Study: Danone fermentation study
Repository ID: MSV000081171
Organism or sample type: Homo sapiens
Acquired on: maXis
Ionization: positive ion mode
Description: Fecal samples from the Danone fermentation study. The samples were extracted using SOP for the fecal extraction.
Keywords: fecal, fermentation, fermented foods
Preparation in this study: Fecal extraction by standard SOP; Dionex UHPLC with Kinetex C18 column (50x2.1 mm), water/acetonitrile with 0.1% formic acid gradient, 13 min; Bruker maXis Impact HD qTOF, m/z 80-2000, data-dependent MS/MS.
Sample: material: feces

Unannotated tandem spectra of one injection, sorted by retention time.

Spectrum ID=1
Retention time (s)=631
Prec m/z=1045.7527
|| m/z (Th) || RA ||
|| 1045.7507 || 100 ||
|| 1044.2302 || 48 ||
|| 853.5829 || 25 ||
|| 87.0447 || 23 ||
|| 737.4980 || 20 ||
|| 505.3341 || 19 ||
|| 679.4650 || 18 ||
|| 795.5412 || 17 ||
|| 447.2917 || 15 ||
|| 1042.2603 || 15 ||
|| 621.4302 || 14 ||
|| 1024.6996 || 14 ||
|| 417.2519 || 12 ||
|| 117.0896 || 12 ||
|| 1024.2129 || 12 ||
|| 261.1704 || 11 ||
|| 115.0710 || 11 ||
|| 803.5551 || 10 ||

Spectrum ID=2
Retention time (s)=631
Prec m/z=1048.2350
|| m/z (Th) || RA ||
|| 1048.2325 || 100 ||
|| 1046.7091 || 24 ||
|| 1045.2521 || 12 ||
|| 1045.7612 || 9 ||
|| 1046.2521 || 7 ||
|| 853.5918 || 5 ||
|| 1044.7291 || 4 ||
|| 621.4194 || 3 ||
|| 1044.2300 || 2 ||
|| 737.5009 || 2 ||
|| 795.5523 || 2 ||
|| 969.6675 || 2 ||
|| 505.3362 || 2 ||
|| 796.5494 || 2 ||
|| 1024.1926 || 2 ||
|| 389.2502 || 2 ||
|| 679.4618 || 2 ||
|| 970.6794 || 1 ||

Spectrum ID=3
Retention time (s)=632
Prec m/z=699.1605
|| m/z (Th) || RA ||
|| 117.0924 || 100 ||
|| 447.2965 || 87 ||
|| 467.3086 || 78 ||
|| 409.2664 || 71 ||
|| 505.3331 || 71 ||
|| 389.2527 || 65 ||
|| 247.8320 || 60 ||
|| 233.1760 || 59 ||
|| 554.3775 || 58 ||
|| 87.0445 || 54 ||
|| 186.1256 || 54 ||
|| 244.1681 || 53 ||
|| 99.0792 || 49 ||
|| 438.2892 || 48 ||
|| 175.1327 || 48 ||
|| 621.4074 || 43 ||
|| 563.3779 || 43 ||
|| 380.2486 || 41 ||

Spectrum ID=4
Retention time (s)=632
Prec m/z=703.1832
|| m/z (Th) || RA ||
|| 679.4659 || 100 ||
|| 117.0913 || 92 ||
|| 267.1793 || 85 ||
|| 621.4208 || 82 ||
|| 447.2945 || 78 ||
|| 365.1348 || 76 ||
|| 496.3301 || 76 ||
|| 699.4774 || 63 ||
|| 306.2094 || 62 ||
|| 87.0453 || 55 ||
|| 438.2879 || 53 ||
|| 380.2464 || 53 ||
|| 389.2521 || 53 ||
|| 175.1345 || 53 ||
|| 273.1869 || 52 ||
|| 505.3382 || 51 ||
|| 286.8571 || 50 ||
|| 467.3097 || 49 ||

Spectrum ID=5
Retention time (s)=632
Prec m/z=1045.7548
|| m/z (Th) || RA ||
|| 1045.7566 || 100 ||
|| 1044.2363 || 41 ||
|| 795.5505 || 41 ||
|| 621.4166 || 37 ||
|| 970.6799 || 28 ||
|| 737.5059 || 26 ||
|| 175.1331 || 25 ||
|| 563.3804 || 24 ||
|| 679.4652 || 24 ||
|| 1024.1990 || 23 ||
|| 853.5900 || 22 ||
|| 1023.7139 || 22 ||
|| 911.6366 || 21 ||
|| 1042.7662 || 20 ||
|| 117.0931 || 17 ||
|| 505.3437 || 15 ||
|| 738.5175 || 15 ||
|| 622.4116 || 14 ||

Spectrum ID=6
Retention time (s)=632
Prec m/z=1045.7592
|| m/z (Th) || RA ||
|| 1045.7583 || 100 ||
|| 87.0442 || 24 ||
|| 1044.2355 || 22 ||
|| 737.5031 || 16 ||
|| 1023.7025 || 12 ||
|| 99.0793 || 11 ||
|| 505.3294 || 11 ||
|| 853.5889 || 10 ||
|| 563.3730 || 10 ||
|| 679.4673 || 9 ||
|| 795.5579 || 8 ||
|| 796.5465 || 8 ||
|| 911.6423 || 8 ||
|| 175.1340 || 8 ||
|| 1027.7281 || 7 ||
|| 1024.7052 || 7 ||
|| 969.6522 || 7 ||
|| 621.4284 || 6 ||

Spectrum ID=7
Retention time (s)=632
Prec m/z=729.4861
|| m/z (Th) || RA ||
|| 706.1525 || 100 ||
|| 685.4338 || 92 ||
|| 706.4830 || 83 ||
|| 706.8157 || 70 ||
|| 686.4390 || 41 ||
|| 727.9738 || 40 ||
|| 707.1534 || 37 ||
|| 727.4780 || 30 ||
|| 707.4963 || 20 ||
|| 726.1465 || 15 ||
|| 705.4716 || 9 ||
|| 725.8326 || 8 ||
|| 725.7998 || 8 ||
|| 687.4409 || 7 ||
|| 726.4707 || 7 ||
|| 729.4855 || 7 ||
|| 337.1207 || 7 ||
|| 161.0404 || 7 ||

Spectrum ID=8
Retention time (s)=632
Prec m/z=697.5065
|| m/z (Th) || RA ||
|| 117.0923 || 100 ||
|| 438.7897 || 88 ||
|| 447.2945 || 84 ||
|| 505.3349 || 79 ||
|| 467.3109 || 73 ||
|| 496.8332 || 73 ||
|| 247.8310 || 72 ||
|| 438.2893 || 71 ||
|| 409.2688 || 66 ||
|| 409.7722 || 62 ||
|| 496.3340 || 61 ||
|| 175.1341 || 60 ||
|| 99.0803 || 58 ||
|| 380.2468 || 56 ||
|| 389.2497 || 53 ||
|| 267.1738 || 50 ||
|| 273.1835 || 49 ||
|| 351.2261 || 48 ||

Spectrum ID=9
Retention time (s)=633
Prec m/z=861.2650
|| m/z (Th) || RA ||
|| 861.2662 || 100 ||
|| 803.2232 || 16 ||
|| 859.2841 || 16 ||
|| 859.6162 || 15 ||
|| 803.5578 || 9 ||
|| 802.8893 || 6 ||
|| 804.2294 || 6 ||
|| 803.8914 || 5 ||
|| 583.3907 || 5 ||
|| 99.0788 || 5 ||
|| 859.7186 || 4 ||
|| 525.3456 || 4 ||
|| 859.5035 || 4 ||
|| 186.1240 || 4 ||
|| 858.3024 || 4 ||
|| 858.6381 || 3 ||
|| 858.0705 || 3 ||
|| 447.2964 || 3 ||

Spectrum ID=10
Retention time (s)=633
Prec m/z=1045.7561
|| m/z (Th) || RA ||
|| 1045.7533 || 100 ||
|| 1044.2239 || 23 ||
|| 621.4156 || 16 ||
|| 911.6383 || 13 ||
|| 679.4641 || 12 ||
|| 563.3728 || 11 ||
|| 853.5849 || 11 ||
|| 737.5087 || 10 ||
|| 795.5331 || 9 ||
|| 796.5508 || 9 ||
|| 1043.2667 || 9 ||
|| 87.0422 || 8 ||
|| 505.3302 || 8 ||
|| 117.0895 || 7 ||
|| 680.4579 || 7 ||
|| 738.5151 || 6 ||
|| 912.6270 || 6 ||
|| 1043.7729 || 6 ||

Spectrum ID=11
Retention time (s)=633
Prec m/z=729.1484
|| m/z (Th) || RA ||
|| 706.4844 || 100 ||
|| 706.1483 || 80 ||
|| 685.4333 || 64 ||
|| 727.4691 || 48 ||
|| 706.8167 || 46 ||
|| 686.4346 || 45 ||
|| 707.1502 || 33 ||
|| 725.4989 || 21 ||
|| 725.8390 || 16 ||
|| 707.4855 || 13 ||
|| 687.4318 || 10 ||
|| 365.1310 || 9 ||
|| 726.1644 || 7 ||
|| 725.5924 || 6 ||
|| 725.1572 || 6 ||
|| 726.5010 || 5 ||
|| 727.4030 || 5 ||
|| 101.0702 || 5 ||

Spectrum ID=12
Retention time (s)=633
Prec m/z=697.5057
|| m/z (Th) || RA ||
|| 117.0903 || 100 ||
|| 267.1766 || 87 ||
|| 447.2912 || 86 ||
|| 438.2865 || 76 ||
|| 175.1314 || 74 ||
|| 273.1871 || 67 ||
|| 409.2666 || 58 ||
|| 99.0798 || 55 ||
|| 621.4184 || 55 ||
|| 525.3531 || 52 ||
|| 244.1660 || 50 ||
|| 389.2502 || 50 ||
|| 186.1264 || 49 ||
|| 505.3320 || 49 ||
|| 496.3237 || 48 ||
|| 233.1739 || 47 ||
|| 247.8276 || 46 ||
|| 306.2057 || 46 ||

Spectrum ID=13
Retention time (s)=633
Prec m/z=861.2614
|| m/z (Th) || RA ||
|| 861.2645 || 100 ||
|| 859.6082 || 24 ||
|| 803.2201 || 17 ||
|| 859.2844 || 16 ||
|| 802.8847 || 12 ||
|| 803.5551 || 12 ||
|| 467.3093 || 9 ||
|| 583.3970 || 6 ||
|| 525.3546 || 6 ||
|| 554.3715 || 5 ||
|| 803.8956 || 5 ||
|| 853.5897 || 5 ||
|| 854.5934 || 5 ||
|| 554.8651 || 5 ||
|| 363.9229 || 5 ||
|| 613.4223 || 5 ||
|| 795.5520 || 5 ||
|| 559.5104 || 4 ||

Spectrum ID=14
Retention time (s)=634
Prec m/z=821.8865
|| m/z (Th) || RA ||
|| 821.8896 || 100 ||
|| 803.5551 || 46 ||
|| 803.2213 || 45 ||
|| 802.8935 || 45 ||
|| 820.2354 || 42 ||
|| 819.8942 || 34 ||
|| 87.0418 || 12 ||
|| 800.5344 || 9 ||
|| 258.1722 || 9 ||
|| 706.4847 || 9 ||
|| 819.5967 || 9 ||
|| 803.8912 || 9 ||
|| 806.5561 || 8 ||
|| 337.1142 || 8 ||
|| 707.1597 || 8 ||
|| 816.5130 || 8 ||
|| 820.3368 || 8 ||
|| 806.2188 || 7 ||

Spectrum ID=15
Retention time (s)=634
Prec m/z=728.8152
|| m/z (Th) || RA ||
|| 706.4868 || 100 ||
|| 706.1520 || 95 ||
|| 706.8239 || 64 ||
|| 685.4354 || 61 ||
|| 707.1557 || 33 ||
|| 686.4398 || 31 ||
|| 725.1521 || 29 ||
|| 725.5009 || 24 ||
|| 725.8334 || 22 ||
|| 707.4871 || 14 ||
|| 707.8220 || 10 ||
|| 687.4524 || 9 ||
|| 726.1641 || 9 ||
|| 706.0723 || 6 ||
|| 87.0449 || 6 ||
|| 725.5847 || 5 ||
|| 705.8035 || 5 ||
|| 337.1039 || 4 ||

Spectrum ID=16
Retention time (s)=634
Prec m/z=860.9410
|| m/z (Th) || RA ||
|| 803.2316 || 100 ||
|| 859.2708 || 70 ||
|| 803.8936 || 62 ||
|| 802.8842 || 61 ||
|| 803.5614 || 58 ||
|| 857.9631 || 28 ||
|| 679.4670 || 27 ||
|| 496.3439 || 26 ||
|| 737.5065 || 26 ||
|| 117.0910 || 24 ||
|| 612.9106 || 24 ||
|| 525.3588 || 22 ||
|| 612.4150 || 22 ||
|| 438.2959 || 21 ||
|| 554.3709 || 20 ||
|| 583.3929 || 19 ||
|| 706.1480 || 19 ||
|| 233.1797 || 19 ||

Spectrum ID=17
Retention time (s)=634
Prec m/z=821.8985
|| m/z (Th) || RA ||
|| 821.8922 || 100 ||
|| 819.9053 || 33 ||
|| 820.2354 || 31 ||
|| 803.5590 || 25 ||
|| 802.8883 || 23 ||
|| 803.2192 || 20 ||
|| 87.0433 || 17 ||
|| 819.5790 || 10 ||
|| 818.5909 || 9 ||
|| 803.8925 || 8 ||
|| 258.1669 || 6 ||
|| 818.2469 || 6 ||
|| 803.4991 || 6 ||
|| 787.0478 || 5 ||
|| 817.5547 || 5 ||
|| 802.5539 || 5 ||
|| 647.4235 || 5 ||
|| 186.1225 || 5 ||

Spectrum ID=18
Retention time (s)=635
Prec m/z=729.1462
|| m/z (Th) || RA ||
|| 706.4858 || 100 ||
|| 706.1509 || 84 ||
|| 706.8227 || 47 ||
|| 685.4350 || 47 ||
|| 727.4741 || 25 ||
|| 707.1560 || 22 ||
|| 686.4399 || 20 ||
|| 725.8284 || 19 ||
|| 725.4926 || 13 ||
|| 707.4891 || 9 ||
|| 87.0444 || 8 ||
|| 726.1547 || 6 ||
|| 725.1588 || 6 ||
|| 726.0060 || 4 ||
|| 687.4402 || 4 ||
|| 706.4075 || 4 ||
|| 720.8700 || 3 ||
|| 706.7075 || 3 ||

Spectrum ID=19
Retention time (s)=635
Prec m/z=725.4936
|| m/z (Th) || RA ||
|| 706.4851 || 100 ||
|| 706.1547 || 97 ||
|| 685.4412 || 94 ||
|| 686.4351 || 61 ||
|| 706.8190 || 50 ||
|| 725.4901 || 45 ||
|| 707.1513 || 26 ||
|| 723.1620 || 16 ||
|| 87.0477 || 13 ||
|| 723.4843 || 11 ||
|| 687.4456 || 9 ||
|| 203.1271 || 8 ||
|| 707.4658 || 7 ||
|| 101.0740 || 7 ||
|| 723.6022 || 7 ||
|| 337.1046 || 7 ||
|| 707.5134 || 7 ||
|| 723.4373 || 7 ||

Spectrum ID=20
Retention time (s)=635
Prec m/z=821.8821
|| m/z (Th) || RA ||
|| 821.8935 || 100 ||
|| 820.2403 || 35 ||
|| 803.2234 || 29 ||
|| 802.8918 || 23 ||
|| 818.5994 || 15 ||
|| 87.0430 || 15 ||
|| 115.0749 || 12 ||
|| 706.5027 || 11 ||
|| 819.8781 || 11 ||
|| 803.5569 || 8 ||
|| 806.5560 || 7 ||
|| 229.1412 || 7 ||
|| 803.8945 || 6 ||
|| 818.9129 || 6 ||
|| 819.5612 || 5 ||
|| 203.1223 || 5 ||
|| 338.1017 || 5 ||
|| 479.0357 || 5 ||

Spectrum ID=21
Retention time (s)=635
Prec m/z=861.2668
|| m/z (Th) || RA ||
|| 861.2655 || 100 ||
|| 859.6180 || 17 ||
|| 803.5591 || 14 ||
|| 859.2739 || 12 ||
|| 803.2269 || 10 ||
|| 409.2686 || 6 ||
|| 854.5860 || 5 ||
|| 554.8757 || 4 ||
|| 802.8925 || 4 ||
|| 804.2020 || 4 ||
|| 795.5440 || 3 ||
|| 803.8976 || 3 ||
|| 858.9262 || 3 ||
|| 859.5456 || 3 ||
|| 305.8757 || 3 ||
|| 796.5340 || 3 ||
|| 583.3906 || 3 ||
|| 364.4466 || 3 ||

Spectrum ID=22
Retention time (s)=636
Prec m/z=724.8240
|| m/z (Th) || RA ||
|| 685.4357 || 100 ||
|| 706.4805 || 95 ||
|| 724.8160 || 86 ||
|| 706.1514 || 56 ||
|| 686.4409 || 40 ||
|| 706.8179 || 36 ||
|| 707.1472 || 16 ||
|| 704.4758 || 15 ||
|| 721.5021 || 15 ||
|| 663.4594 || 12 ||
|| 175.1313 || 11 ||
|| 87.0454 || 10 ||
|| 257.1644 || 10 ||
|| 389.2536 || 9 ||
|| 722.4938 || 9 ||
|| 723.1934 || 9 ||
|| 495.2766 || 8 ||
|| 81.0316 || 8 ||

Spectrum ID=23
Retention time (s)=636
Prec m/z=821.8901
|| m/z (Th) || RA ||
|| 821.8858 || 100 ||
|| 820.2398 || 38 ||
|| 803.2249 || 36 ||
|| 87.0432 || 29 ||
|| 802.8738 || 26 ||
|| 819.9064 || 24 ||
|| 803.5483 || 21 ||
|| 706.4756 || 19 ||
|| 806.5533 || 12 ||
|| 818.5611 || 11 ||
|| 157.1199 || 11 ||
|| 786.5453 || 10 ||
|| 818.2332 || 9 ||
|| 200.1218 || 8 ||
|| 819.5894 || 8 ||
|| 567.3615 || 8 ||
|| 765.5016 || 8 ||
|| 806.2305 || 8 ||

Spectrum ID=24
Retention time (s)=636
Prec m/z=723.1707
|| m/z (Th) || RA ||
|| 685.4381 || 100 ||
|| 686.4422 || 42 ||
|| 723.1736 || 27 ||
|| 200.1241 || 25 ||
|| 706.4875 || 20 ||
|| 721.5001 || 20 ||
|| 706.1539 || 19 ||
|| 687.4426 || 14 ||
|| 713.9896 || 14 ||
|| 81.0333 || 13 ||
|| 706.8223 || 13 ||
|| 365.1351 || 13 ||
|| 233.1753 || 12 ||
|| 87.0422 || 11 ||
|| 679.4695 || 10 ||
|| 438.2765 || 10 ||
|| 599.7544 || 9 ||
|| 486.9676 || 8 ||

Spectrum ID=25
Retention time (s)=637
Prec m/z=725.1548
|| m/z (Th) || RA ||
|| 706.4872 || 100 ||
|| 725.1567 || 94 ||
|| 706.1463 || 80 ||
|| 685.4365 || 66 ||
|| 686.4374 || 42 ||
|| 706.8215 || 41 ||
|| 723.5041 || 26 ||
|| 723.1614 || 21 ||
|| 707.1461 || 16 ||
|| 87.0450 || 13 ||
|| 722.5043 || 12 ||
|| 687.4421 || 8 ||
|| 707.5039 || 7 ||
|| 203.1308 || 6 ||
|| 467.3043 || 6 ||
|| 722.8669 || 6 ||
|| 721.4915 || 6 ||
|| 706.0809 || 5 ||

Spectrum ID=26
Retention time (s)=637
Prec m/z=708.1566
|| m/z (Th) || RA ||
|| 706.4836 || 100 ||
|| 706.1486 || 83 ||
|| 365.1358 || 5 ||
|| 704.8337 || 2 ||
|| 117.0895 || 2 ||
|| 679.4567 || 2 ||
|| 705.8025 || 2 ||
|| 447.2898 || 2 ||

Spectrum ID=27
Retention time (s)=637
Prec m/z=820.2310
|| m/z (Th) || RA ||
|| 820.2325 || 100 ||
|| 816.0735 || 24 ||
|| 818.5782 || 24 ||
|| 816.5663 || 22 ||
|| 803.2344 || 22 ||
|| 802.8884 || 21 ||
|| 87.0427 || 21 ||
|| 818.5465 || 20 ||
|| 706.4698 || 19 ||
|| 229.1441 || 17 ||
|| 706.5057 || 17 ||
|| 818.2282 || 16 ||
|| 226.9551 || 15 ||
|| 467.8023 || 15 ||
|| 803.5584 || 15 ||
|| 817.5692 || 15 ||
|| 798.0523 || 14 ||
|| 817.0526 || 13 ||

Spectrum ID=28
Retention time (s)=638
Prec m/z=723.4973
|| m/z (Th) || RA ||
|| 685.4312 || 100 ||
|| 686.4412 || 68 ||
|| 706.1512 || 55 ||
|| 723.4979 || 54 ||
|| 87.0429 || 43 ||
|| 720.4944 || 32 ||
|| 706.4901 || 28 ||
|| 721.4903 || 23 ||
|| 233.1752 || 17 ||
|| 621.4150 || 16 ||
|| 706.7837 || 16 ||
|| 117.0900 || 15 ||
|| 200.1225 || 15 ||
|| 619.3887 || 13 ||
|| 718.1429 || 13 ||
|| 299.1416 || 12 ||
|| 706.8339 || 12 ||
|| 707.1616 || 12 ||

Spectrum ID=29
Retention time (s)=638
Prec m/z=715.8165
|| m/z (Th) || RA ||
|| 715.8173 || 100 ||
|| 713.8314 || 29 ||
|| 233.1724 || 27 ||
|| 115.0736 || 27 ||
|| 247.8311 || 26 ||
|| 496.3353 || 26 ||
|| 712.1459 || 26 ||
|| 711.8164 || 24 ||
|| 714.1686 || 24 ||
|| 713.1440 || 23 ||
|| 713.4872 || 23 ||
|| 712.4951 || 21 ||
|| 712.9707 || 21 ||
|| 247.1583 || 20 ||
|| 214.1355 || 20 ||
|| 713.5866 || 19 ||
|| 305.2013 || 19 ||
|| 337.1161 || 19 ||

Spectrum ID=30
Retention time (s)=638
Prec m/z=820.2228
|| m/z (Th) || RA ||
|| 818.5767 || 100 ||
|| 816.5698 || 81 ||
|| 817.0659 || 69 ||
|| 817.2308 || 63 ||
|| 706.4783 || 62 ||
|| 200.1197 || 60 ||
|| 81.0352 || 58 ||
|| 803.5616 || 58 ||
|| 816.0565 || 58 ||
|| 796.5593 || 53 ||
|| 316.2231 || 52 ||
|| 533.3499 || 51 ||
|| 803.2223 || 50 ||
|| 684.4365 || 47 ||
|| 561.3535 || 45 ||
|| 431.2844 || 44 ||
|| 802.8839 || 44 ||
|| 817.5948 || 44 ||

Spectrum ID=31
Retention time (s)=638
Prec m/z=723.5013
|| m/z (Th) || RA ||
|| 685.4386 || 100 ||
|| 723.4982 || 68 ||
|| 706.1489 || 44 ||
|| 721.5067 || 42 ||
|| 706.4882 || 36 ||
|| 686.4395 || 31 ||
|| 87.0450 || 16 ||
|| 117.0896 || 13 ||
|| 706.8150 || 12 ||
|| 721.8367 || 11 ||
|| 720.5455 || 11 ||
|| 229.1402 || 11 ||
|| 295.8552 || 11 ||
|| 720.9662 || 10 ||
|| 344.2167 || 9 ||
|| 717.2636 || 9 ||
|| 200.1151 || 9 ||
|| 101.0705 || 9 ||

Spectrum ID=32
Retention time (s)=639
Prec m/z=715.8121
|| m/z (Th) || RA ||
|| 715.8181 || 100 ||
|| 714.1626 || 31 ||
|| 713.8246 || 25 ||
|| 117.0895 || 22 ||
|| 87.0447 || 20 ||
|| 712.4491 || 19 ||
|| 408.2604 || 19 ||
|| 712.1409 || 17 ||
|| 421.2354 || 17 ||
|| 713.4785 || 16 ||
|| 712.5109 || 13 ||
|| 713.4474 || 13 ||
|| 712.9631 || 13 ||
|| 387.2384 || 12 ||
|| 712.8182 || 12 ||
|| 348.3107 || 11 ||
|| 81.0344 || 11 ||
|| 394.2488 || 11 ||

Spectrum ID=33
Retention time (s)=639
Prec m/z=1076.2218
|| m/z (Th) || RA ||
|| 1076.2286 || 100 ||
|| 1048.2148 || 39 ||
|| 1073.7383 || 31 ||
|| 1074.2427 || 30 ||
|| 87.0439 || 25 ||
|| 1047.7196 || 21 ||
|| 1048.7277 || 16 ||
|| 1073.2369 || 16 ||
|| 200.1199 || 15 ||
|| 1052.7234 || 12 ||
|| 1053.2057 || 11 ||
|| 233.1749 || 10 ||
|| 1074.3090 || 9 ||
|| 1052.3971 || 8 ||
|| 242.9065 || 8 ||
|| 989.6477 || 7 ||
|| 1012.1328 || 7 ||
|| 417.1251 || 7 ||

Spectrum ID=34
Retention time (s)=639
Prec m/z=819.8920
|| m/z (Th) || RA ||
|| 819.8890 || 100 ||
|| 816.5486 || 64 ||
|| 802.8754 || 55 ||
|| 816.0662 || 45 ||
|| 815.5605 || 41 ||
|| 706.1526 || 40 ||
|| 258.1636 || 38 ||
|| 661.4686 || 38 ||
|| 719.4917 || 38 ||
|| 345.2314 || 37 ||
|| 791.2118 || 36 ||
|| 287.1952 || 34 ||
|| 707.1489 || 34 ||
|| 101.0938 || 32 ||
|| 816.8569 || 32 ||
|| 203.1277 || 32 ||
|| 797.5391 || 31 ||
|| 706.4915 || 30 ||

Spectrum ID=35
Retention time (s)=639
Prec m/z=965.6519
|| m/z (Th) || RA ||
|| 965.6647 || 100 ||
|| 963.6743 || 31 ||
|| 963.1957 || 25 ||
|| 961.6477 || 22 ||
|| 706.4742 || 22 ||
|| 961.1619 || 20 ||
|| 962.1674 || 14 ||
|| 922.6341 || 14 ||
|| 962.6628 || 13 ||
|| 942.6462 || 12 ||
|| 943.1834 || 12 ||
|| 264.1121 || 10 ||
|| 157.1283 || 10 ||
|| 771.4766 || 10 ||
|| 338.1120 || 10 ||
|| 908.6044 || 10 ||
|| 919.0296 || 9 ||
|| 960.3995 || 9 ||

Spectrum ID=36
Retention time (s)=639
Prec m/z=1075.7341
|| m/z (Th) || RA ||
|| 1075.7238 || 100 ||
|| 1073.7517 || 41 ||
|| 1073.2351 || 22 ||
|| 1048.2328 || 14 ||
|| 1047.7106 || 13 ||
|| 87.0449 || 9 ||
|| 1072.2388 || 9 ||
|| 1048.7290 || 8 ||
|| 1052.7200 || 8 ||
|| 1053.0603 || 5 ||
|| 203.1115 || 5 ||
|| 337.1136 || 5 ||
|| 704.6699 || 4 ||
|| 255.1603 || 4 ||
|| 1073.5811 || 4 ||
|| 996.0762 || 4 ||
|| 531.3253 || 4 ||
|| 861.9492 || 4 ||

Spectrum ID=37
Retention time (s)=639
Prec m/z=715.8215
|| m/z (Th) || RA ||
|| 715.8198 || 100 ||
|| 712.1513 || 35 ||
|| 713.8259 || 19 ||
|| 496.3379 || 18 ||
|| 87.0456 || 17 ||
|| 714.1759 || 15 ||
|| 713.9828 || 12 ||
|| 346.9055 || 11 ||
|| 365.1389 || 11 ||
|| 409.2681 || 11 ||
|| 118.0955 || 10 ||
|| 214.1351 || 10 ||
|| 381.9397 || 10 ||
|| 660.0229 || 10 ||
|| 662.4497 || 10 ||
|| 712.4514 || 10 ||
|| 117.0902 || 10 ||
|| 698.1401 || 9 ||

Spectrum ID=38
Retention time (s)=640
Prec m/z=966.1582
|| m/z (Th) || RA ||
|| 966.1714 || 100 ||
|| 963.1799 || 41 ||
|| 963.6692 || 33 ||
|| 964.1820 || 26 ||
|| 942.6484 || 16 ||
|| 706.4796 || 15 ||
|| 943.1356 || 14 ||
|| 87.0428 || 10 ||
|| 706.1519 || 10 ||
|| 226.9406 || 10 ||
|| 942.6935 || 9 ||
|| 962.6640 || 9 ||
|| 198.1243 || 9 ||
|| 661.9512 || 9 ||
|| 885.6098 || 9 ||
|| 961.8836 || 9 ||
|| 99.0790 || 8 ||
|| 806.5800 || 8 ||

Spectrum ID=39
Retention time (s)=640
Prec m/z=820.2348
|| m/z (Th) || RA ||
|| 820.2444 || 100 ||
|| 802.8851 || 52 ||
|| 87.0425 || 48 ||
|| 803.5500 || 45 ||
|| 816.5663 || 40 ||
|| 203.1270 || 35 ||
|| 816.0718 || 33 ||
|| 818.5793 || 30 ||
|| 706.1451 || 23 ||
|| 337.1075 || 22 ||
|| 803.2156 || 21 ||
|| 338.1066 || 18 ||
|| 817.0649 || 18 ||
|| 814.9581 || 18 ||
|| 786.0236 || 17 ||
|| 495.3193 || 16 ||
|| 778.9899 || 16 ||
|| 810.6434 || 16 ||

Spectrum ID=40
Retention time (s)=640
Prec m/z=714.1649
|| m/z (Th) || RA ||
|| 711.8082 || 100 ||
|| 712.4838 || 78 ||
|| 711.4756 || 74 ||
|| 712.1548 || 52 ||
|| 714.1714 || 52 ||
|| 711.4333 || 51 ||
|| 244.1730 || 44 ||
|| 175.1334 || 38 ||
|| 394.2456 || 36 ||
|| 710.8174 || 34 ||
|| 117.0944 || 34 ||
|| 496.3327 || 33 ||
|| 303.1998 || 30 ||
|| 448.2902 || 27 ||
|| 510.3154 || 27 ||
|| 200.1286 || 26 ||
|| 429.2813 || 26 ||
|| 475.2844 || 26 ||

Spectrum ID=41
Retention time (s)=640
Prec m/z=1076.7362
|| m/z (Th) || RA ||
|| 1076.7377 || 100 ||
|| 1073.7556 || 29 ||
|| 1048.2206 || 23 ||
|| 1074.2551 || 20 ||
|| 1074.7576 || 18 ||
|| 1073.2505 || 17 ||
|| 1047.7224 || 14 ||
|| 87.0438 || 14 ||
|| 1048.7280 || 13 ||
|| 203.1283 || 6 ||
|| 1053.2198 || 6 ||
|| 1053.7405 || 5 ||
|| 1074.0901 || 4 ||
|| 1074.6897 || 4 ||
|| 1074.4578 || 4 ||
|| 97.0671 || 4 ||
|| 820.5794 || 4 ||
|| 1068.8765 || 4 ||

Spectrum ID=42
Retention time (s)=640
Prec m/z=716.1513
|| m/z (Th) || RA ||
|| 716.1497 || 100 ||
|| 712.4657 || 51 ||
|| 714.1676 || 36 ||
|| 714.5024 || 32 ||
|| 247.8271 || 31 ||
|| 258.1607 || 30 ||
|| 229.1524 || 28 ||
|| 233.1788 || 27 ||
|| 525.3520 || 27 ||
|| 87.0435 || 26 ||
|| 647.5619 || 24 ||
|| 81.0303 || 24 ||
|| 554.3761 || 24 ||
|| 713.8236 || 23 ||
|| 200.1223 || 23 ||
|| 438.2981 || 22 ||
|| 448.3123 || 22 ||
|| 438.8061 || 21 ||

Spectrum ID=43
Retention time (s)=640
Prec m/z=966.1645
|| m/z (Th) || RA ||
|| 966.1617 || 100 ||
|| 963.6833 || 31 ||
|| 964.1971 || 26 ||
|| 963.1668 || 22 ||
|| 962.1686 || 18 ||
|| 803.2231 || 15 ||
|| 706.5057 || 13 ||
|| 365.1458 || 12 ||
|| 921.6125 || 12 ||
|| 909.6099 || 12 ||
|| 943.6602 || 12 ||
|| 410.2587 || 10 ||
|| 962.6482 || 10 ||
|| 803.9036 || 9 ||
|| 208.9594 || 9 ||
|| 786.0095 || 8 ||
|| 806.9020 || 8 ||
|| 461.0452 || 8 ||

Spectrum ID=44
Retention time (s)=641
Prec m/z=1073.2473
|| m/z (Th) || RA ||
|| 1073.2439 || 100 ||
|| 87.0432 || 73 ||
|| 1053.7336 || 42 ||
|| 1053.2312 || 33 ||
|| 1053.6959 || 29 ||
|| 200.1313 || 24 ||
|| 1052.7140 || 20 ||
|| 99.0817 || 20 ||
|| 412.1019 || 18 ||
|| 417.2462 || 18 ||
|| 861.4639 || 18 ||
|| 234.1788 || 18 ||
|| 1069.7615 || 18 ||
|| 619.3988 || 17 ||
|| 133.0006 || 17 ||
|| 855.2056 || 17 ||
|| 937.5966 || 17 ||
|| 803.2161 || 15 ||

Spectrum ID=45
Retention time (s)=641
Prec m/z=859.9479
|| m/z (Th) || RA ||
|| 859.9465 || 100 ||
|| 802.8878 || 81 ||
|| 803.2145 || 62 ||
|| 857.9606 || 58 ||
|| 803.5678 || 57 ||
|| 857.6205 || 54 ||
|| 175.1318 || 38 ||
|| 737.5175 || 30 ||
|| 853.5947 || 28 ||
|| 525.3495 || 28 ||
|| 337.1011 || 27 ||
|| 409.2798 || 26 ||
|| 371.2385 || 25 ||
|| 641.4355 || 25 ||
|| 706.1515 || 25 ||
|| 101.0733 || 24 ||
|| 467.3108 || 24 ||
|| 795.5352 || 23 ||

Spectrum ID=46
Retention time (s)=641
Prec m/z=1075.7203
|| m/z (Th) || RA ||
|| 1075.7214 || 100 ||
|| 1073.7473 || 21 ||
|| 1073.2570 || 14 ||
|| 1053.2300 || 8 ||
|| 1047.7233 || 7 ||
|| 203.1278 || 6 ||
|| 1073.6812 || 5 ||
|| 200.1213 || 4 ||
|| 188.1180 || 4 ||
|| 87.0425 || 4 ||
|| 988.6417 || 4 ||
|| 1074.1840 || 4 ||
|| 226.9492 || 3 ||
|| 989.6852 || 3 ||
|| 233.1788 || 3 ||
|| 1053.7523 || 3 ||
|| 715.8428 || 3 ||
|| 1072.2698 || 3 ||

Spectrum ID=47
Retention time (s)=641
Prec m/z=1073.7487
|| m/z (Th) || RA ||
|| 1073.7471 || 100 ||
|| 87.0427 || 75 ||
|| 203.1270 || 34 ||
|| 735.4998 || 27 ||
|| 1052.7122 || 26 ||
|| 1070.7744 || 25 ||
|| 1053.7301 || 25 ||
|| 478.3159 || 19 ||
|| 81.0313 || 18 ||
|| 200.1172 || 16 ||
|| 726.1442 || 16 ||
|| 1054.5227 || 15 ||
|| 1000.6922 || 14 ||
|| 1053.2040 || 14 ||
|| 1053.8127 || 14 ||
|| 1069.1956 || 14 ||
|| 380.7581 || 14 ||
|| 590.4121 || 14 ||

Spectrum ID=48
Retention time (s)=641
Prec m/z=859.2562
|| m/z (Th) || RA ||
|| 802.8925 || 100 ||
|| 554.3702 || 88 ||
|| 467.3055 || 54 ||
|| 803.9040 || 47 ||
|| 803.5485 || 47 ||
|| 795.5472 || 42 ||
|| 641.4412 || 41 ||
|| 857.5818 || 36 ||
|| 117.0914 || 34 ||
|| 496.3333 || 34 ||
|| 612.4286 || 31 ||
|| 729.5036 || 31 ||
|| 526.3675 || 31 ||
|| 525.8561 || 30 ||
|| 706.1479 || 28 ||
|| 447.3010 || 27 ||
|| 496.8299 || 26 ||
|| 803.2231 || 26 ||

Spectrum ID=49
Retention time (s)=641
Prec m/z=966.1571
|| m/z (Th) || RA ||
|| 966.1562 || 100 ||
|| 963.6777 || 27 ||
|| 961.6768 || 24 ||
|| 931.1338 || 21 ||
|| 963.1804 || 21 ||
|| 962.6682 || 20 ||
|| 942.6639 || 16 ||
|| 943.1548 || 14 ||
|| 258.1127 || 13 ||
|| 930.6074 || 12 ||
|| 913.6353 || 12 ||
|| 706.8010 || 12 ||
|| 765.2039 || 12 ||
|| 964.1762 || 12 ||
|| 861.2532 || 11 ||
|| 191.0291 || 10 ||
|| 803.9278 || 10 ||
|| 679.4766 || 10 ||

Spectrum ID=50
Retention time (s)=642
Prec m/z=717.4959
|| m/z (Th) || RA ||
|| 715.8126 || 100 ||
|| 715.4827 || 69 ||
|| 87.0443 || 28 ||
|| 200.1215 || 17 ||
|| 438.2802 || 15 ||
|| 679.4515 || 15 ||
|| 197.1192 || 13 ||
|| 215.1485 || 12 ||
|| 525.3501 || 11 ||
|| 714.7196 || 11 ||
|| 226.9450 || 11 ||
|| 108.0871 || 10 ||
|| 316.2001 || 10 ||
|| 510.3491 || 9 ||
|| 543.1401 || 9 ||
|| 714.4964 || 9 ||
|| 186.1151 || 9 ||
|| 591.3738 || 8 ||

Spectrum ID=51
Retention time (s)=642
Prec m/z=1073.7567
|| m/z (Th) || RA ||
|| 1073.7617 || 100 ||
|| 87.0458 || 24 ||
|| 1070.7717 || 20 ||
|| 1047.7332 || 13 ||
|| 969.6786 || 11 ||
|| 1053.2383 || 11 ||
|| 1071.1879 || 11 ||
|| 1029.7240 || 11 ||
|| 1071.2727 || 11 ||
|| 905.5136 || 10 ||
|| 175.1355 || 10 ||
|| 1071.7990 || 10 ||
|| 1053.7085 || 9 ||
|| 564.7702 || 9 ||
|| 795.5347 || 9 ||
|| 1048.7764 || 9 ||
|| 939.6157 || 8 ||
|| 915.6196 || 8 ||

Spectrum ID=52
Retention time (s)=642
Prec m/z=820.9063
|| m/z (Th) || RA ||
|| 802.8848 || 100 ||
|| 803.2214 || 100 ||
|| 820.8948 || 63 ||
|| 818.2380 || 59 ||
|| 481.2778 || 33 ||
|| 706.4968 || 33 ||
|| 818.5955 || 33 ||
|| 818.6454 || 33 ||
|| 157.1264 || 32 ||
|| 197.1200 || 31 ||
|| 583.4041 || 30 ||
|| 617.8989 || 29 ||
|| 563.3713 || 28 ||
|| 564.3799 || 27 ||
|| 186.1275 || 26 ||
|| 819.2853 || 26 ||
|| 583.9026 || 24 ||
|| 679.4674 || 24 ||

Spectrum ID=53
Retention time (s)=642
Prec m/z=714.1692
|| m/z (Th) || RA ||
|| 712.4865 || 100 ||
|| 711.4797 || 98 ||
|| 117.0902 || 69 ||
|| 711.8223 || 68 ||
|| 712.1636 || 55 ||
|| 200.1220 || 51 ||
|| 496.3644 || 48 ||
|| 291.2159 || 44 ||
|| 458.3178 || 42 ||
|| 641.9415 || 40 ||
|| 87.0441 || 38 ||
|| 646.9608 || 38 ||
|| 711.0945 || 36 ||
|| 101.0879 || 35 ||
|| 175.1303 || 34 ||
|| 418.3092 || 34 ||
|| 170.0337 || 33 ||
|| 226.1565 || 33 ||

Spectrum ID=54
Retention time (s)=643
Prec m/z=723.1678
|| m/z (Th) || RA ||
|| 723.1736 || 100 ||
|| 685.4418 || 100 ||
|| 87.0434 || 84 ||
|| 721.5020 || 46 ||
|| 686.4433 || 34 ||
|| 305.8754 || 32 ||
|| 81.0305 || 27 ||
|| 200.1204 || 22 ||
|| 721.4057 || 19 ||
|| 563.3794 || 19 ||
|| 229.1437 || 18 ||
|| 389.2590 || 18 ||
|| 720.4826 || 18 ||
|| 175.1337 || 16 ||
|| 186.1224 || 16 ||
|| 305.2015 || 15 ||
|| 258.1660 || 15 ||
|| 331.2185 || 14 ||

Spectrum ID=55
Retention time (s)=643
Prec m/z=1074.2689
|| m/z (Th) || RA ||
|| 1074.2643 || 100 ||
|| 87.0438 || 71 ||
|| 1071.7642 || 31 ||
|| 1053.2312 || 30 ||
|| 203.1253 || 28 ||
|| 1052.7316 || 27 ||
|| 475.2932 || 27 ||
|| 233.1764 || 25 ||
|| 1071.2697 || 20 ||
|| 1070.7632 || 20 ||
|| 261.1720 || 19 ||
|| 1072.7100 || 18 ||
|| 621.4250 || 18 ||
|| 117.0921 || 17 ||
|| 320.2190 || 16 ||
|| 1054.7683 || 16 ||
|| 1069.7463 || 15 ||
|| 115.0740 || 15 ||

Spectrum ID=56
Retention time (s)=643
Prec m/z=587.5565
|| m/z (Th) || RA ||
|| 587.5524 || 100 ||
|| 337.1102 || 8 ||
|| 585.5258 || 5 ||
|| 383.1676 || 5 ||
|| 147.0075 || 4 ||
|| 306.8780 || 4 ||
|| 585.1402 || 4 ||
|| 251.1293 || 3 ||
|| 316.9741 || 3 ||
|| 206.1305 || 3 ||
|| 520.9689 || 3 ||
|| 380.9322 || 3 ||
|| 351.2252 || 3 ||
|| 422.9494 || 3 ||
|| 584.4540 || 3 ||
|| 376.0099 || 3 ||
|| 447.2853 || 3 ||
|| 453.0209 || 3 ||

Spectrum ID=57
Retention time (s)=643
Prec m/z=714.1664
|| m/z (Th) || RA ||
|| 87.0434 || 100 ||
|| 711.8137 || 99 ||
|| 714.1613 || 70 ||
|| 712.1461 || 64 ||
|| 81.0311 || 55 ||
|| 712.4775 || 54 ||
|| 157.1232 || 51 ||
|| 711.4820 || 48 ||
|| 305.2034 || 45 ||
|| 612.8181 || 44 ||
|| 496.3248 || 43 ||
|| 117.0945 || 42 ||
|| 99.0819 || 41 ||
|| 305.0318 || 37 ||
|| 648.9437 || 35 ||
|| 342.9172 || 35 ||
|| 363.9206 || 33 ||
|| 669.8427 || 33 ||

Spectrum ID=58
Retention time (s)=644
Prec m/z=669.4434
|| m/z (Th) || RA ||
|| 669.4401 || 100 ||
|| 667.5583 || 57 ||
|| 365.1416 || 50 ||
|| 87.0436 || 48 ||
|| 667.4504 || 37 ||
|| 666.7744 || 32 ||
|| 667.8041 || 24 ||
|| 667.1155 || 23 ||
|| 666.9568 || 19 ||
|| 366.1486 || 19 ||
|| 666.2010 || 18 ||
|| 666.5904 || 18 ||
|| 311.2927 || 18 ||
|| 361.7008 || 17 ||
|| 283.2490 || 13 ||
|| 658.2377 || 13 ||
|| 666.6345 || 13 ||
|| 667.7018 || 13 ||

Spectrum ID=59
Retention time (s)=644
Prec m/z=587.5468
|| m/z (Th) || RA ||
|| 587.5522 || 100 ||
|| 216.9259 || 5 ||
|| 585.5724 || 5 ||
|| 337.0790 || 5 ||
|| 158.9494 || 4 ||
|| 320.2261 || 4 ||
|| 208.9645 || 4 ||
|| 520.0024 || 4 ||
|| 581.8929 || 4 ||
|| 139.1544 || 4 ||
|| 177.0925 || 4 ||
|| 206.1474 || 4 ||
|| 524.9988 || 4 ||
|| 469.3487 || 3 ||
|| 563.4133 || 3 ||
|| 422.9602 || 3 ||
|| 584.4516 || 3 ||
|| 255.1612 || 3 ||

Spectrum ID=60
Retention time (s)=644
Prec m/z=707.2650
|| m/z (Th) || RA ||
|| 365.1343 || 100 ||
|| 704.8351 || 39 ||
|| 705.1705 || 29 ||
|| 705.4677 || 22 ||
|| 99.0799 || 20 ||
|| 505.3400 || 20 ||
|| 704.4811 || 20 ||
|| 679.4739 || 17 ||
|| 366.1402 || 15 ||
|| 563.3842 || 14 ||
|| 438.2899 || 14 ||
|| 525.3537 || 13 ||
|| 286.8612 || 13 ||
|| 325.2192 || 13 ||
|| 704.9761 || 13 ||
|| 496.3352 || 12 ||
|| 496.8348 || 12 ||
|| 186.1256 || 12 ||

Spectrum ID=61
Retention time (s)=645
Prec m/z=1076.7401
|| m/z (Th) || RA ||
|| 1076.7390 || 100 ||
|| 1074.7661 || 14 ||
|| 1073.2491 || 14 ||
|| 1074.2632 || 12 ||
|| 1073.7565 || 9 ||
|| 87.0436 || 6 ||
|| 1052.7184 || 5 ||
|| 679.4659 || 4 ||
|| 825.6334 || 3 ||
|| 145.0853 || 3 ||
|| 1072.9590 || 2 ||
|| 341.1926 || 2 ||
|| 195.0146 || 2 ||
|| 381.0770 || 2 ||
|| 1037.7397 || 2 ||
|| 1047.7335 || 2 ||
|| 1053.7020 || 2 ||
|| 203.1257 || 2 ||

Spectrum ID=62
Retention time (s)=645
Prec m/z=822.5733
|| m/z (Th) || RA ||
|| 822.5626 || 100 ||
|| 820.5690 || 54 ||
|| 819.9061 || 42 ||
|| 820.2348 || 30 ||
|| 820.9070 || 28 ||
|| 802.8942 || 19 ||
|| 803.2191 || 15 ||
|| 803.8961 || 13 ||
|| 803.5587 || 12 ||
|| 99.0801 || 11 ||
|| 821.0732 || 9 ||
|| 496.3265 || 9 ||
|| 818.5794 || 9 ||
|| 641.4505 || 8 ||
|| 87.0453 || 8 ||
|| 802.8082 || 8 ||
|| 806.8501 || 8 ||
|| 374.2356 || 7 ||

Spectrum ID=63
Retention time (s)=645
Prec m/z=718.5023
|| m/z (Th) || RA ||
|| 715.8205 || 100 ||
|| 715.4815 || 74 ||
|| 117.0900 || 61 ||
|| 716.1578 || 40 ||
|| 247.8297 || 39 ||
|| 716.4918 || 37 ||
|| 99.0794 || 36 ||
|| 337.1049 || 32 ||
|| 496.3246 || 31 ||
|| 87.0453 || 31 ||
|| 186.1252 || 30 ||
|| 447.2899 || 29 ||
|| 438.2877 || 28 ||
|| 157.1216 || 22 ||
|| 325.2191 || 22 ||
|| 81.0305 || 20 ||
|| 429.2812 || 20 ||
|| 621.4235 || 20 ||

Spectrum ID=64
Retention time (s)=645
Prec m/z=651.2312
|| m/z (Th) || RA ||
|| 337.1044 || 100 ||
|| 338.1100 || 20 ||
|| 648.4354 || 8 ||
|| 339.1133 || 5 ||
|| 337.0544 || 3 ||
|| 648.1072 || 3 ||
|| 648.7830 || 3 ||
|| 647.9374 || 2 ||

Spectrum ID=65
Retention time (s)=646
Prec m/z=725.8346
|| m/z (Th) || RA ||
|| 725.8329 || 100 ||
|| 723.8420 || 12 ||
|| 724.1790 || 12 ||
|| 723.5010 || 10 ||
|| 685.4383 || 9 ||
|| 723.1638 || 8 ||
|| 87.0447 || 7 ||
|| 117.0920 || 4 ||
|| 186.1253 || 4 ||
|| 686.4393 || 4 ||
|| 706.4856 || 3 ||
|| 706.1511 || 3 ||
|| 718.5040 || 3 ||
|| 273.1890 || 3 ||
|| 305.8707 || 3 ||
|| 175.1318 || 3 ||
|| 496.3214 || 3 ||
|| 505.3428 || 3 ||

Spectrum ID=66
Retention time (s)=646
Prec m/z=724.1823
|| m/z (Th) || RA ||
|| 724.1815 || 100 ||
|| 685.4390 || 86 ||
|| 87.0425 || 60 ||
|| 679.4634 || 40 ||
|| 447.2972 || 34 ||
|| 305.8780 || 34 ||
|| 175.1341 || 32 ||
|| 409.2708 || 31 ||
|| 438.2833 || 28 ||
|| 117.0931 || 28 ||
|| 686.4324 || 26 ||
|| 101.0973 || 24 ||
|| 496.3316 || 24 ||
|| 247.8301 || 23 ||
|| 325.2209 || 23 ||
|| 215.1469 || 23 ||
|| 505.3373 || 22 ||
|| 467.3065 || 22 ||

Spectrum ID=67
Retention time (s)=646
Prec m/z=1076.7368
|| m/z (Th) || RA ||
|| 1076.7428 || 100 ||
|| 1073.7648 || 17 ||
|| 1074.2863 || 12 ||
|| 1074.7754 || 11 ||
|| 1073.2529 || 10 ||
|| 87.0452 || 10 ||
|| 1052.7213 || 4 ||
|| 1047.7343 || 4 ||
|| 157.1201 || 4 ||
|| 795.5659 || 3 ||
|| 447.2932 || 3 ||
|| 1053.1984 || 3 ||
|| 1053.2439 || 3 ||
|| 969.6741 || 2 ||
|| 1053.4956 || 2 ||
|| 387.2337 || 2 ||
|| 1074.1393 || 2 ||
|| 1014.9080 || 2 ||

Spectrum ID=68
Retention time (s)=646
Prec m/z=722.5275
|| m/z (Th) || RA ||
|| 685.4390 || 100 ||
|| 117.0930 || 90 ||
|| 87.0441 || 83 ||
|| 267.1759 || 66 ||
|| 496.3322 || 62 ||
|| 467.3119 || 55 ||
|| 389.2530 || 54 ||
|| 409.2642 || 46 ||
|| 157.1230 || 45 ||
|| 447.2897 || 44 ||
|| 99.0785 || 44 ||
|| 438.2903 || 43 ||
|| 621.4253 || 42 ||
|| 81.0312 || 42 ||
|| 525.3409 || 37 ||
|| 380.2468 || 36 ||
|| 200.1210 || 35 ||
|| 364.2543 || 35 ||

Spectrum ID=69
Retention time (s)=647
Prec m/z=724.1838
|| m/z (Th) || RA ||
|| 724.1854 || 100 ||
|| 685.4374 || 90 ||
|| 380.2505 || 48 ||
|| 117.0902 || 47 ||
|| 438.2911 || 46 ||
|| 87.0437 || 44 ||
|| 621.4192 || 44 ||
|| 447.2890 || 43 ||
|| 325.2257 || 42 ||
|| 686.4371 || 42 ||
|| 496.3330 || 40 ||
|| 679.4623 || 39 ||
|| 175.1316 || 36 ||
|| 81.0329 || 34 ||
|| 99.0795 || 34 ||
|| 305.8759 || 33 ||
|| 563.3787 || 31 ||
|| 505.3314 || 30 ||

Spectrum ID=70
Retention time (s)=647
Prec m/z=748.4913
|| m/z (Th) || RA ||
|| 725.4962 || 100 ||
|| 725.8356 || 94 ||
|| 726.1672 || 54 ||
|| 726.5116 || 52 ||
|| 725.1600 || 46 ||
|| 744.8280 || 40 ||
|| 745.5303 || 32 ||
|| 745.1653 || 30 ||
|| 744.4904 || 26 ||
|| 726.8309 || 24 ||
|| 724.8132 || 22 ||
|| 341.2063 || 16 ||
|| 725.3714 || 16 ||
|| 678.2441 || 13 ||
|| 644.8574 || 12 ||
|| 344.9052 || 12 ||
|| 725.0177 || 11 ||
|| 226.9506 || 10 ||

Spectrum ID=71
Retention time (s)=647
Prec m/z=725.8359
|| m/z (Th) || RA ||
|| 725.8333 || 100 ||
|| 724.1818 || 10 ||
|| 723.8463 || 8 ||
|| 685.4360 || 6 ||
|| 723.4985 || 5 ||
|| 723.1745 || 4 ||
|| 117.0922 || 3 ||
|| 679.4608 || 3 ||
|| 325.2173 || 2 ||
|| 383.2658 || 2 ||
|| 175.1329 || 2 ||
|| 87.0443 || 2 ||
|| 389.2503 || 2 ||
|| 267.1790 || 2 ||
|| 99.0801 || 2 ||
|| 686.4358 || 2 ||
|| 157.1032 || 2 ||
|| 247.8314 || 2 ||

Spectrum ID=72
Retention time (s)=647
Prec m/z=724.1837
|| m/z (Th) || RA ||
|| 724.1823 || 100 ||
|| 685.4402 || 64 ||
|| 679.4678 || 44 ||
|| 87.0448 || 39 ||
|| 525.3466 || 34 ||
|| 175.1324 || 32 ||
|| 409.2701 || 31 ||
|| 621.4184 || 29 ||
|| 247.8283 || 29 ||
|| 101.0960 || 27 ||
|| 117.0918 || 27 ||
|| 389.2546 || 25 ||
|| 186.1257 || 25 ||
|| 563.3799 || 24 ||
|| 622.4185 || 23 ||
|| 496.3343 || 23 ||
|| 718.5051 || 23 ||
|| 721.5219 || 23 ||

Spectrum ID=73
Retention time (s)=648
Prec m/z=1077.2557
|| m/z (Th) || RA ||
|| 1077.2512 || 100 ||
|| 1075.7338 || 33 ||
|| 1074.7791 || 13 ||
|| 1074.2549 || 9 ||
|| 1073.7529 || 5 ||
|| 737.5109 || 5 ||
|| 87.0419 || 4 ||
|| 1075.2748 || 4 ||
|| 1073.2523 || 4 ||
|| 564.3916 || 3 ||
|| 1047.7402 || 3 ||
|| 822.5674 || 3 ||
|| 1075.5823 || 3 ||
|| 1069.4036 || 2 ||
|| 969.6652 || 2 ||
|| 342.1657 || 2 ||
|| 1029.7061 || 2 ||
|| 1052.7128 || 2 ||

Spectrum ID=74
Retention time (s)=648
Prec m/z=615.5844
|| m/z (Th) || RA ||
|| 615.5802 || 100 ||
|| 612.3918 || 10 ||
|| 613.3336 || 6 ||
|| 613.4215 || 4 ||
|| 337.1238 || 4 ||
|| 515.3062 || 3 ||
|| 494.9824 || 3 ||
|| 612.3436 || 3 ||
|| 612.9952 || 3 ||
|| 613.0784 || 3 ||
|| 559.8983 || 2 ||
|| 551.7156 || 2 ||
|| 573.3526 || 2 ||
|| 612.8795 || 2 ||
|| 283.2608 || 2 ||
|| 341.2217 || 2 ||
|| 365.1464 || 2 ||
|| 544.9870 || 2 ||
